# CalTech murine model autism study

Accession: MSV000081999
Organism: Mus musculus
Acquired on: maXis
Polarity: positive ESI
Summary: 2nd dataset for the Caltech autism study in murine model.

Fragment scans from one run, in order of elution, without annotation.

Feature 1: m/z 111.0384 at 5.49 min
78.989:17%, 79.018:13%, 87.005:100%, 88.021:18%, 96.010:73%, 97.009:20%, 97.023:18%, 98.020:26%, 99.012:99%, 111.037:14%

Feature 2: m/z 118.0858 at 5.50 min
79.020:10%, 118.084:100%

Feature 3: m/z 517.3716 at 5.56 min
136.924:12%, 141.087:11%, 158.103:11%, 388.090:15%, 398.963:12%, 475.027:12%, 487.566:12%, 495.269:13%, 515.323:15%, 517.371:100%

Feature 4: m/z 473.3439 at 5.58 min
214.965:12%, 214.978:14%, 259.212:12%, 267.270:16%, 316.092:14%, 343.186:18%, 347.089:12%, 372.308:13%, 408.081:12%, 473.340:100%

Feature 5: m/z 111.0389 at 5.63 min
77.999:28%, 87.005:63%, 96.009:100%, 99.013:37%, 99.946:20%, 100.012:19%

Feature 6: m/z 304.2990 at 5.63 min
79.021:10%, 116.967:9%, 137.063:12%, 152.982:12%, 158.965:11%, 166.964:8%, 222.003:9%, 240.240:13%, 272.121:9%, 304.300:100%

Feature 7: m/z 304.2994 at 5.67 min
113.058:6%, 135.991:8%, 149.972:7%, 150.973:6%, 239.987:5%, 241.191:5%, 258.971:7%, 283.970:5%, 284.032:5%, 304.300:100%

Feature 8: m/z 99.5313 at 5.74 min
87.004:100%, 88.023:10%, 96.012:36%, 97.009:12%

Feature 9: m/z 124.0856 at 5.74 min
79.051:7%, 113.966:8%, 124.086:100%

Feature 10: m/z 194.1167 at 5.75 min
92.946:8%, 112.011:7%, 130.053:8%, 135.043:24%, 194.115:100%

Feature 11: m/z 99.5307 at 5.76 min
77.999:24%, 87.005:100%, 88.023:46%, 88.083:9%, 96.009:54%, 97.029:20%, 98.019:28%

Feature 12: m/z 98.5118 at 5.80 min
86.005:12%, 87.004:100%, 88.950:11%, 96.008:80%

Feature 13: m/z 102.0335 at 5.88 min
79.000:6%, 79.018:45%, 88.023:100%, 89.028:5%, 90.017:3%, 92.027:5%, 96.853:6%, 97.028:57%, 98.031:5%, 100.032:6%

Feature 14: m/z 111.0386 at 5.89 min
87.004:100%, 88.007:8%, 95.995:8%, 96.010:30%, 97.030:9%, 98.017:15%, 99.013:47%, 105.014:19%, 106.016:9%, 109.020:7%

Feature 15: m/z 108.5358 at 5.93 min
86.006:82%, 87.003:90%, 89.952:71%, 96.012:100%, 98.010:73%

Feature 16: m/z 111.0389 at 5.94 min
82.996:8%, 87.004:100%, 88.004:18%, 88.023:19%, 96.008:57%, 97.010:18%, 99.015:43%, 100.033:9%, 109.020:7%

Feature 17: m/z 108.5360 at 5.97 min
87.005:61%, 95.011:47%, 96.009:100%, 97.010:35%, 98.947:53%

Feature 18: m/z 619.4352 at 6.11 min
306.934:4%, 307.383:5%, 453.806:5%, 482.870:4%, 521.258:5%, 560.224:6%, 564.508:4%, 580.729:4%, 617.514:7%, 619.438:100%

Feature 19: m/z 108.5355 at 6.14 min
87.002:69%, 95.003:45%, 96.011:100%, 98.018:68%, 98.946:22%, 100.133:31%, 104.009:52%, 105.017:74%

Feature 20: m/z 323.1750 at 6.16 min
223.085:6%, 224.076:10%, 235.086:15%, 251.080:28%, 252.087:56%, 253.095:10%, 265.096:5%, 308.154:23%, 309.154:5%, 323.174:100%

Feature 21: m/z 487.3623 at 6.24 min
172.948:5%, 189.049:5%, 256.979:5%, 348.176:4%, 403.037:5%, 414.216:4%, 422.791:4%, 435.235:4%, 443.249:5%, 487.359:100%

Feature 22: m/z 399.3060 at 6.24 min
82.930:6%, 177.011:6%, 190.099:7%, 193.952:7%, 202.987:7%, 241.785:6%, 256.010:6%, 322.231:6%, 361.212:7%, 399.311:100%

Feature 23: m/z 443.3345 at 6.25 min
86.108:6%, 193.042:5%, 322.918:5%, 349.102:6%, 382.897:5%, 383.261:5%, 405.138:6%, 423.155:4%, 441.348:12%, 443.333:100%

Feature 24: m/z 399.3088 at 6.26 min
114.892:10%, 158.071:7%, 261.133:7%, 287.024:8%, 311.289:9%, 352.925:7%, 378.277:15%, 387.748:8%, 391.262:8%, 399.307:100%

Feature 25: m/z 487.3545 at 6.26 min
225.915:9%, 254.245:6%, 276.046:7%, 283.177:8%, 381.749:8%, 391.919:6%, 410.020:6%, 417.467:6%, 444.073:10%, 487.359:100%

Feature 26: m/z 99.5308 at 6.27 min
77.997:38%, 86.004:31%, 87.004:79%, 95.968:43%, 96.010:100%, 97.014:35%, 97.034:40%

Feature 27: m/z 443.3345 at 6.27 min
106.042:7%, 242.927:7%, 277.007:7%, 304.265:7%, 373.680:11%, 400.007:7%, 416.127:11%, 422.710:7%, 441.166:7%, 443.334:100%

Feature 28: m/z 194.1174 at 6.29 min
127.971:9%, 135.042:31%, 136.050:11%, 150.062:12%, 168.966:11%, 172.950:7%, 176.951:8%, 185.117:8%, 189.972:7%, 194.115:100%

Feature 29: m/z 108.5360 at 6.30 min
81.941:51%, 87.005:87%, 94.010:72%, 95.012:95%, 96.010:82%, 98.014:100%, 105.013:64%

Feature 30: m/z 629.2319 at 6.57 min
261.106:16%, 374.904:8%, 382.990:10%, 396.023:8%, 409.125:12%, 507.202:9%, 551.733:8%, 569.142:10%, 627.529:19%, 629.234:100%

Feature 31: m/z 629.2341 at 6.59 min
161.096:9%, 262.095:10%, 318.889:15%, 341.310:10%, 342.260:10%, 397.180:9%, 409.130:14%, 498.250:13%, 627.543:13%, 629.237:100%

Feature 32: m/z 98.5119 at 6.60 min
87.004:100%, 96.009:90%

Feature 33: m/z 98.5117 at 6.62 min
77.999:50%, 86.009:48%, 87.005:100%, 88.019:59%, 96.013:65%

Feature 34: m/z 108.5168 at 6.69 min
87.006:8%, 97.514:32%, 98.513:100%, 98.950:4%, 106.524:10%

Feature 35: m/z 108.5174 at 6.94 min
87.008:100%, 90.897:44%, 95.010:51%, 106.004:61%

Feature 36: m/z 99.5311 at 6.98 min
87.003:100%, 88.006:31%, 89.001:15%, 96.005:32%, 97.010:83%

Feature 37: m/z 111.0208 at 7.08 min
78.001:17%, 79.021:12%, 87.003:100%, 88.003:47%, 90.948:14%, 96.010:96%, 97.010:60%, 99.011:13%, 100.033:14%, 107.023:27%

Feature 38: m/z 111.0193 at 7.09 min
79.018:25%, 83.034:19%, 87.006:100%, 87.063:25%, 88.003:25%, 88.023:31%, 96.011:56%, 97.009:21%, 97.027:21%, 99.011:26%

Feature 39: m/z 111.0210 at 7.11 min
87.003:100%, 87.027:10%, 88.003:9%, 96.011:30%, 97.008:32%, 99.011:19%, 100.037:12%, 105.016:10%, 106.017:28%, 108.036:9%

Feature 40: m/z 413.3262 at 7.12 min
192.991:16%, 331.205:15%, 337.277:14%, 343.187:18%, 361.202:25%, 372.264:20%, 380.788:16%, 400.030:20%, 410.766:28%, 413.323:100%

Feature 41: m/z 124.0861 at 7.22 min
83.059:7%, 91.029:7%, 113.956:8%, 115.963:5%, 124.089:100%

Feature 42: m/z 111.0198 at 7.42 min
78.998:16%, 87.004:100%, 88.004:17%, 96.006:20%, 97.011:24%, 98.013:13%, 99.011:22%, 106.015:12%, 108.018:14%

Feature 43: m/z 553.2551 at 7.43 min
105.070:9%, 115.964:17%, 129.858:10%, 133.973:8%, 216.919:8%, 340.090:10%, 475.215:8%, 528.482:8%, 534.669:9%, 553.254:100%

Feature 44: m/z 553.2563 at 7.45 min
116.038:6%, 125.005:6%, 149.019:7%, 394.761:6%, 410.797:5%, 454.702:4%, 511.213:4%, 537.001:6%, 545.957:6%, 553.255:100%

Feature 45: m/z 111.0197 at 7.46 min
87.005:44%, 88.003:27%, 88.021:15%, 96.006:71%, 97.009:100%, 97.029:34%, 98.003:18%, 99.010:64%, 99.949:10%, 104.013:16%

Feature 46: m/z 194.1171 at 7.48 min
82.063:15%, 116.971:15%, 119.055:12%, 135.045:25%, 140.992:11%, 194.114:100%

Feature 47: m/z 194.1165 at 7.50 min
107.051:10%, 135.044:26%, 136.046:9%, 189.957:10%, 194.119:100%

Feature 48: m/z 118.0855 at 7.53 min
116.974:13%, 117.024:7%, 117.952:5%, 117.982:7%, 118.058:4%, 118.086:100%

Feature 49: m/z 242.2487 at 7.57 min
140.142:7%, 155.014:7%, 160.926:7%, 174.984:13%, 182.040:10%, 198.991:9%, 242.246:100%

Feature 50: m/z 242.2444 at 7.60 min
97.100:9%, 177.958:5%, 179.890:4%, 193.070:12%, 200.138:7%, 217.166:6%, 224.025:8%, 227.139:6%, 242.247:100%

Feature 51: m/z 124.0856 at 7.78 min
107.949:4%, 116.971:4%, 121.005:4%, 124.087:100%

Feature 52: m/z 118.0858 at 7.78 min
93.940:6%, 118.086:100%

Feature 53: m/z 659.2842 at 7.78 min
81.071:8%, 168.068:9%, 216.915:11%, 263.158:9%, 393.271:13%, 429.395:9%, 509.002:11%, 509.201:9%, 657.444:19%, 659.289:100%

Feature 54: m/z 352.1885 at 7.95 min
133.984:8%, 171.043:10%, 179.023:7%, 184.072:8%, 240.066:27%, 241.070:10%, 254.077:12%, 263.248:10%, 264.293:8%, 352.190:100%

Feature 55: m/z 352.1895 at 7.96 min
93.035:6%, 170.886:6%, 194.134:7%, 216.025:7%, 240.064:43%, 266.079:11%, 313.989:8%, 331.304:22%, 334.306:6%, 352.193:100%

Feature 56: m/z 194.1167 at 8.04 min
96.087:12%, 99.987:11%, 109.930:7%, 135.043:26%, 136.050:9%, 151.967:7%, 167.023:7%, 167.980:9%, 176.968:7%, 194.114:100%

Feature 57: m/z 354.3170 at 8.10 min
95.014:18%, 107.054:17%, 171.045:15%, 184.074:13%, 240.066:32%, 331.302:100%, 341.724:13%, 343.287:14%, 352.190:89%, 352.298:15%

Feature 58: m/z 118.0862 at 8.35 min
76.932:6%, 118.084:100%

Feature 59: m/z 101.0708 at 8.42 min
89.999:7%, 97.026:12%, 98.007:9%, 101.068:100%

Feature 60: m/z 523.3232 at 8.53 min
83.085:17%, 150.103:17%, 155.012:20%, 321.073:14%, 399.797:18%, 404.253:14%, 449.200:16%, 463.302:20%, 478.353:17%, 523.325:100%

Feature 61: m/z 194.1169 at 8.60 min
135.041:24%, 142.979:10%, 154.962:6%, 165.068:9%, 169.973:6%, 194.115:100%

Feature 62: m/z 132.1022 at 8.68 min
86.095:41%, 87.096:36%, 91.025:45%, 97.011:100%, 110.017:39%, 111.024:55%, 115.962:25%, 116.972:29%, 132.099:50%

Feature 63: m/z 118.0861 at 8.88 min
96.516:18%, 118.085:100%

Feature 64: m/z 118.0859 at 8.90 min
116.970:11%, 117.947:3%, 118.086:100%

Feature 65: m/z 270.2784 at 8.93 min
84.080:12%, 179.082:11%, 213.119:9%, 228.237:10%, 228.854:7%, 230.144:9%, 248.002:12%, 261.062:9%, 270.276:100%

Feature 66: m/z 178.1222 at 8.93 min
94.125:10%, 114.970:5%, 119.049:18%, 178.119:100%

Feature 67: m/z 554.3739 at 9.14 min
89.061:10%, 133.085:9%, 185.078:5%, 223.058:8%, 411.772:6%, 541.513:6%, 543.394:6%, 551.316:7%, 552.398:14%, 554.374:100%

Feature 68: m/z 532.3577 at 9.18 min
144.078:3%, 210.116:3%, 320.695:5%, 499.353:4%, 507.807:4%, 521.357:5%, 529.331:3%, 529.886:5%, 530.377:3%, 532.357:100%

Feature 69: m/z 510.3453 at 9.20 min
117.096:3%, 144.074:4%, 166.088:3%, 358.250:4%, 373.719:3%, 384.236:3%, 499.355:7%, 500.339:3%, 508.364:5%, 510.340:100%

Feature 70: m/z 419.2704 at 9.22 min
169.018:16%, 191.018:11%, 275.094:17%, 277.099:26%, 306.133:95%, 307.141:64%, 317.850:12%, 348.184:30%, 399.268:11%, 419.266:100%

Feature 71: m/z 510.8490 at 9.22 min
177.114:6%, 235.114:5%, 267.271:5%, 438.296:5%, 499.341:5%, 500.368:4%, 507.864:6%, 508.118:5%, 508.365:6%, 510.847:100%

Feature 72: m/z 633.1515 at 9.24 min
99.115:5%, 183.215:5%, 184.069:5%, 286.998:5%, 324.180:5%, 355.079:5%, 361.024:7%, 372.102:8%, 398.755:6%, 633.152:100%

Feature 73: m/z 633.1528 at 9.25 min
223.065:7%, 287.007:5%, 299.052:7%, 301.066:5%, 347.860:5%, 355.076:11%, 361.023:5%, 598.305:5%, 598.401:7%, 633.152:100%

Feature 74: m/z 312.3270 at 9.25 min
102.098:9%, 125.994:15%, 138.127:9%, 142.122:13%, 187.056:16%, 275.105:8%, 293.103:9%, 296.288:8%, 310.824:9%, 312.324:100%

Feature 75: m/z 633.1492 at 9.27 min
95.086:6%, 226.047:8%, 358.058:6%, 359.061:10%, 371.108:7%, 373.093:14%, 374.092:7%, 629.532:8%, 631.446:7%, 633.146:100%

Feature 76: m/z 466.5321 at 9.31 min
184.045:4%, 188.108:4%, 230.932:4%, 340.212:4%, 352.973:5%, 395.217:4%, 400.178:5%, 407.180:4%, 451.178:4%, 466.535:100%

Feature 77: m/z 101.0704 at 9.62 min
97.513:10%, 101.070:100%

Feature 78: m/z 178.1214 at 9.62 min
119.046:12%, 178.121:100%

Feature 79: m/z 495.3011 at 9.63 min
100.113:2%, 101.069:2%, 155.028:2%, 267.265:2%, 268.260:2%, 298.809:3%, 300.205:2%, 364.197:3%, 493.459:2%, 495.302:100%

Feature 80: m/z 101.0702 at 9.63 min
88.023:5%, 101.070:100%

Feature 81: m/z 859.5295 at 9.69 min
184.073:39%, 207.998:14%, 283.015:12%, 313.274:20%, 597.493:21%, 599.503:100%, 600.499:38%, 601.517:14%, 603.534:32%, 859.538:19%

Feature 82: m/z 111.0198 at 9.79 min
88.004:41%, 95.953:31%, 96.011:27%, 97.010:100%, 98.008:28%, 100.013:23%, 106.010:47%, 107.013:21%, 109.018:67%

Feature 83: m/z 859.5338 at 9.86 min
184.073:52%, 283.014:41%, 284.001:10%, 313.271:20%, 597.487:22%, 598.483:13%, 599.502:100%, 600.502:38%, 601.512:9%, 603.542:27%

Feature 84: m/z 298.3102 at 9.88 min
141.013:10%, 181.088:10%, 184.890:9%, 201.135:13%, 204.878:10%, 239.237:10%, 269.170:10%, 280.296:10%, 296.155:9%, 298.307:100%

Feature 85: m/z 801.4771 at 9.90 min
181.121:11%, 184.072:54%, 199.128:18%, 221.115:7%, 419.242:14%, 420.247:7%, 603.363:7%, 605.544:10%, 798.534:12%, 801.475:100%

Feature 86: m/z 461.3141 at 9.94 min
197.020:6%, 262.078:7%, 291.112:17%, 292.111:7%, 305.121:9%, 319.140:16%, 349.194:7%, 361.190:12%, 443.311:7%, 461.316:100%

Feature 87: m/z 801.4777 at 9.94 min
146.982:22%, 184.073:100%, 185.073:10%, 605.545:10%, 755.481:10%, 780.499:9%, 797.450:13%, 797.601:11%, 798.538:21%, 801.481:78%

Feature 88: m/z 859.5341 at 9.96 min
184.073:60%, 283.017:19%, 313.274:25%, 597.489:19%, 599.502:100%, 600.508:47%, 601.516:17%, 603.537:35%, 604.532:18%, 859.530:20%

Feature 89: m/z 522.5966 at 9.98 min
162.999:4%, 184.073:3%, 242.293:2%, 325.202:2%, 474.827:3%, 478.817:3%, 479.277:3%, 509.374:3%, 520.589:5%, 522.597:100%

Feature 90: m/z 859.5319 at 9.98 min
184.071:52%, 208.000:18%, 283.017:17%, 313.273:29%, 314.274:17%, 599.504:100%, 600.510:33%, 601.515:30%, 603.532:34%, 857.521:15%

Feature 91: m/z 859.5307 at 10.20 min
184.072:37%, 207.996:20%, 313.274:25%, 441.296:49%, 597.490:22%, 599.502:100%, 600.507:44%, 601.524:21%, 603.540:22%, 859.530:25%

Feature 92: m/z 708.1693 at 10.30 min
184.073:62%, 185.076:12%, 197.078:7%, 287.020:8%, 340.294:8%, 360.036:8%, 362.033:8%, 704.545:8%, 706.537:9%, 708.165:100%

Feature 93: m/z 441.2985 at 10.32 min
137.114:6%, 140.984:11%, 158.969:6%, 190.898:4%, 315.189:5%, 347.764:5%, 372.067:6%, 413.241:5%, 420.753:9%, 441.297:100%

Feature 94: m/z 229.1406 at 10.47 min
119.969:16%, 184.896:14%, 186.952:11%, 189.117:15%, 229.139:100%

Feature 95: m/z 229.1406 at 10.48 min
141.982:8%, 150.068:12%, 158.959:12%, 201.108:5%, 211.122:12%, 229.142:100%

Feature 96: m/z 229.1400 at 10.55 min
148.086:11%, 163.960:4%, 184.888:8%, 211.129:8%, 214.113:8%, 229.138:100%

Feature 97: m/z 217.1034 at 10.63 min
171.093:8%, 176.953:12%, 217.104:100%

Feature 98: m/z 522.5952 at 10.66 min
121.058:3%, 157.993:2%, 214.985:2%, 226.075:2%, 410.747:3%, 421.055:2%, 460.254:2%, 520.360:2%, 520.867:2%, 522.595:100%

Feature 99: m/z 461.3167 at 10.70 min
251.073:8%, 259.942:8%, 277.100:12%, 291.114:12%, 293.154:8%, 310.303:8%, 348.183:97%, 349.186:52%, 350.209:12%, 461.314:100%

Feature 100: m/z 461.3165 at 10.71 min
276.086:11%, 277.090:9%, 285.969:9%, 291.116:9%, 305.128:9%, 348.179:64%, 349.186:54%, 361.198:13%, 459.337:23%, 461.313:100%

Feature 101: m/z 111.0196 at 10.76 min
78.999:13%, 88.005:30%, 96.008:15%, 97.007:100%, 100.014:60%, 106.015:88%, 107.014:17%, 109.020:41%, 109.108:9%

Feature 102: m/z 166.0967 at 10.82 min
124.028:9%, 124.087:59%, 125.071:9%, 149.078:14%, 150.062:25%, 151.011:12%, 166.095:100%

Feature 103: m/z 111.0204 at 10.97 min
87.004:35%, 88.003:88%, 88.085:26%, 96.009:23%, 97.009:100%, 98.006:53%, 100.007:21%, 106.016:61%, 107.014:26%

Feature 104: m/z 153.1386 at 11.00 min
112.078:8%, 153.138:100%

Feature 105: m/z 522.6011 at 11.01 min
156.087:3%, 175.146:2%, 190.902:5%, 300.077:3%, 394.956:2%, 509.992:3%, 519.391:4%, 520.436:3%, 520.582:6%, 522.597:100%

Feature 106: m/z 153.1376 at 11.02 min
109.071:7%, 111.057:11%, 135.968:5%, 153.136:100%

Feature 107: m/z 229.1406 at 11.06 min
116.997:8%, 145.953:7%, 148.087:13%, 159.969:5%, 163.961:5%, 181.977:9%, 189.111:6%, 229.141:100%

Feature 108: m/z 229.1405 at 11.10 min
117.963:7%, 149.072:12%, 181.979:9%, 184.864:9%, 185.107:8%, 189.115:15%, 192.102:7%, 204.996:9%, 211.118:7%, 229.139:100%

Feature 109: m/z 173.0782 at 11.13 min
88.078:6%, 130.060:15%, 131.062:9%, 154.967:6%, 173.080:100%

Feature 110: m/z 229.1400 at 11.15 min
181.983:13%, 186.923:8%, 188.107:7%, 197.963:13%, 229.140:100%

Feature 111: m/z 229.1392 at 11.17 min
145.950:4%, 148.083:13%, 157.001:6%, 165.032:7%, 186.983:10%, 189.119:10%, 201.107:7%, 204.961:5%, 211.132:4%, 229.140:100%

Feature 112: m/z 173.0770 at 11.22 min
130.060:26%, 131.036:4%, 131.061:6%, 145.075:8%, 151.940:10%, 173.078:100%

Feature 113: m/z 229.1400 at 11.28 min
97.099:6%, 129.970:5%, 148.085:7%, 163.971:5%, 169.088:5%, 204.972:6%, 211.101:6%, 229.142:100%

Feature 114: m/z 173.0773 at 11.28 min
90.982:8%, 122.024:7%, 130.061:8%, 151.985:6%, 173.078:100%

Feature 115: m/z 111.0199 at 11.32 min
78.993:30%, 88.003:49%, 88.050:9%, 89.001:41%, 97.008:100%, 97.070:21%, 100.014:9%, 102.977:21%, 106.017:24%, 107.009:45%

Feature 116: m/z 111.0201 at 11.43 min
87.005:40%, 88.005:68%, 96.011:34%, 96.999:19%, 97.010:30%, 98.000:21%, 100.012:97%, 106.014:100%, 109.021:81%

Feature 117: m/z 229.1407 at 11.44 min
133.099:6%, 149.072:5%, 162.998:8%, 163.959:7%, 164.966:6%, 184.875:5%, 188.072:9%, 202.900:6%, 211.127:8%, 229.140:100%

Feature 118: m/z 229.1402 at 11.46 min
95.085:7%, 119.974:6%, 148.082:5%, 160.098:7%, 163.962:12%, 181.950:5%, 181.974:6%, 188.980:5%, 189.117:5%, 229.143:100%
